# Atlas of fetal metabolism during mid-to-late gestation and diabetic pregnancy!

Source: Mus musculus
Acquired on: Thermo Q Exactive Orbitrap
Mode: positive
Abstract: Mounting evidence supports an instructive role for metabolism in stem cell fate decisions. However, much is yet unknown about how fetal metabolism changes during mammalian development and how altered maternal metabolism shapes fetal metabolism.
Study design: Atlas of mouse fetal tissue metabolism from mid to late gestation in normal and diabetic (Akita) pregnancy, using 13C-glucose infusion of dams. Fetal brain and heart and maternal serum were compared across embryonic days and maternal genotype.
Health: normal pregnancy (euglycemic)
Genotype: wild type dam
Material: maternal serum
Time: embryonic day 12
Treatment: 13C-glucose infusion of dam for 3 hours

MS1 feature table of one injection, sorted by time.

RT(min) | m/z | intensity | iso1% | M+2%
7.44 | 148.1263 | 3.3e5 | - | -
7.44 | 149.1303 | 2.8e5 | - | -
7.44 | 147.0634 | 2.5e5 | - | -
7.44 | 149.0616 | 2.4e5 | - | -
7.44 | 130.0888 | 2.4e5 | - | -
7.44 | 147.0855 | 2.2e5 | - | -
7.44 | 126.0593 | 1.5e5 | - | -
7.44 | 225.1222 | 1.3e5 | - | -
7.44 | 714.1827 | 1.3e5 | - | -
7.44 | 150.0376 | 1.0e5 | - | -
7.44 | 652.5141 | 8.2e4 | - | -
7.50 | 762.2421 | 2.7e5 | 57 | 37
7.50 | 110.0270 | 2.6e5 | - | -
7.50 | 522.1181 | 2.1e5 | - | -
7.50 | 647.1318 | 1.4e5 | - | -
7.50 | 189.1226 | 1.3e5 | - | -
7.50 | 151.0827 | 1.3e5 | - | -
7.50 | 217.1285 | 9.4e4 | - | -
7.50 | 86.0513 | 9.3e4 | - | -
7.50 | 272.0898 | 9.2e4 | - | -
7.50 | 103.0777 | 7.7e4 | - | -
7.50 | 102.0743 | 7.4e4 | - | -
7.50 | 135.1011 | 5.6e4 | - | -
7.55 | 296.1543 | 2.8e5 | - | -
7.55 | 130.0330 | 2.7e5 | - | -
7.55 | 171.0758 | 1.9e5 | - | -
7.55 | 367.1330 | 1.7e5 | - | -
7.55 | 297.1577 | 1.6e5 | - | -
7.55 | 85.0480 | 1.4e5 | - | -
7.55 | 130.0541 | 1.3e5 | - | -
7.55 | 130.0677 | 9.2e4 | - | -
7.55 | 521.2071 | 7.0e4 | - | -
7.60 | 155.0420 | 2.9e5 | - | -
7.60 | 389.1147 | 1.8e5 | - | -
7.60 | 185.0315 | 1.6e5 | - | -
7.60 | 173.0913 | 1.3e5 | - | -
7.60 | 272.1703 | 1.1e5 | - | -
7.60 | 268.1014 | 1.0e5 | - | -
7.60 | 274.1214 | 8.0e4 | - | -
7.60 | 278.1235 | 7.8e4 | - | -
7.60 | 244.1111 | 5.4e4 | - | -
7.65 | 358.1624 | 2.7e5 | - | -
7.65 | 239.0628 | 1.9e5 | - | -
7.65 | 161.1276 | 1.0e5 | - | -
7.65 | 329.0940 | 1.0e5 | - | -
7.65 | 146.0918 | 9.9e4 | - | -
7.65 | 212.0829 | 6.2e4 | - | -
7.65 | 360.1691 | 5.5e4 | - | -
7.71 | 363.1493 | 3.9e5 | - | -
7.71 | 456.0577 | 3.4e5 | - | -
7.71 | 208.1173 | 1.9e5 | - | -
7.71 | 250.1044 | 9.9e4 | - | -
7.71 | 301.1328 | 6.0e4 | - | -
7.71 | 209.1207 | 5.7e4 | - | -
7.71 | 256.2623 | 4.5e4 | - | -
7.76 | 189.0864 | 3.5e5 | - | -
7.76 | 219.0968 | 2.5e5 | - | -
7.76 | 547.1172 | 2.4e5 | - | -
7.76 | 477.1119 | 1.6e5 | - | -
7.76 | 214.1372 | 1.6e5 | - | -
7.76 | 116.0706 | 1.2e5 | - | -
7.76 | 514.1163 | 1.2e5 | - | -
7.76 | 212.1300 | 9.6e4 | - | -
7.76 | 222.1067 | 8.6e4 | - | -
7.76 | 463.0964 | 7.7e4 | - | -
7.80 | 227.1131 | 3.9e5 | - | -
7.80 | 292.1130 | 3.1e5 | - | -
7.80 | 190.0704 | 2.7e5 | - | -
7.80 | 265.0226 | 9.3e4 | - | -
7.85 | 292.9581 | 3.7e5 | - | -
7.85 | 513.1131 | 2.2e5 | - | -
7.85 | 331.1237 | 2.1e5 | - | -
7.85 | 291.0839 | 1.9e5 | - | -
7.85 | 464.0809 | 1.7e5 | - | -
7.85 | 271.5693 | 1.7e5 | - | -
7.85 | 790.2102 | 1.1e5 | - | -
7.85 | 400.2426 | 9.6e4 | - | -
7.85 | 259.0667 | 9.1e4 | - | -
7.85 | 276.1948 | 8.4e4 | - | -
7.85 | 346.0194 | 8.3e4 | - | -
7.85 | 449.9615 | 8.2e4 | - | -
7.85 | 420.3172 | 6.1e4 | - | -
7.85 | 86.0602 | 4.9e4 | - | -
7.90 | 991.1172 | 3.7e5 | - | -
7.90 | 376.0630 | 3.5e5 | - | -
7.90 | 287.0536 | 3.1e5 | - | -
7.90 | 82.7601 | 2.8e5 | - | -
7.90 | 339.0337 | 2.5e5 | - | -
7.90 | 293.1237 | 2.5e5 | - | -
7.90 | 328.0808 | 1.9e5 | - | -
7.90 | 73.5643 | 1.8e5 | - | -
7.90 | 293.1392 | 1.7e5 | - | -
7.90 | 618.1096 | 1.7e5 | - | -
7.90 | 293.1691 | 1.5e5 | - | -
7.90 | 139.0174 | 1.5e5 | - | -
7.90 | 393.0439 | 1.4e5 | - | -
7.90 | 498.5601 | 1.3e5 | - | -
7.90 | 683.0596 | 1.3e5 | - | -
7.90 | 73.4521 | 1.1e5 | - | -
7.90 | 216.0625 | 1.0e5 | - | -
